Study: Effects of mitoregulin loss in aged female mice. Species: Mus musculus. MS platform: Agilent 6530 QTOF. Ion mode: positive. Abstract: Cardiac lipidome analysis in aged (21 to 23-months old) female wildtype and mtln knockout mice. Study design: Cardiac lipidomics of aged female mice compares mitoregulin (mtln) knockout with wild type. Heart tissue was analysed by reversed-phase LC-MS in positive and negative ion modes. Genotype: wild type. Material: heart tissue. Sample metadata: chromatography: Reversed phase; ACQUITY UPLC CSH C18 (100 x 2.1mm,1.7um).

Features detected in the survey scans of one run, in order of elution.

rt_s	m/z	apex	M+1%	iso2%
49	260.186	6.0e3	-	-
49	787.459	5.3e3	48	-
49	286.197	4.9e3	-	-
49	354.169	4.5e3	-	-
49	233.079	4.5e3	-	-
49	298.097	2.9e3	-	-
49	956.606	2.8e3	56	-
49	950.534	2.6e3	55	-
49	292.247	2.6e3	-	-
49	309.127	2.4e3	-	-
49	472.257	2.2e3	-	-
49	359.090	1.9e3	-	-
49	681.371	1.6e3	-	-
49	279.116	2.5e4	17	8
49	336.569	2.4e4	-	-
49	434.781	2.0e4	56	-
49	498.210	2.0e4	25	13
49	416.227	7.4e3	-	-
49	397.796	7.3e3	58	-
49	621.380	7.0e3	32	-
49	868.553	6.6e3	53	-
49	604.297	5.3e3	-	-
49	593.323	3.8e3	41	-
49	184.168	3.5e3	-	-
49	482.330	3.5e3	53	-
49	632.397	3.0e3	-	-
49	284.181	2.8e3	-	-
49	270.203	2.8e3	-	-
49	352.179	2.5e3	-	-
49	542.240	2.3e3	-	-
49	264.707	2.2e3	-	-
49	528.223	1.9e3	-	-
49	782.537	1.8e3	-	-
50	474.269	1.3e4	26	-
50	1007.688	5.8e3	76	25
50	394.236	5.5e3	41	-
50	338.199	5.1e3	-	-
50	321.129	5.0e3	-	-
50	376.269	4.6e3	43	-
50	268.110	4.1e3	-	-
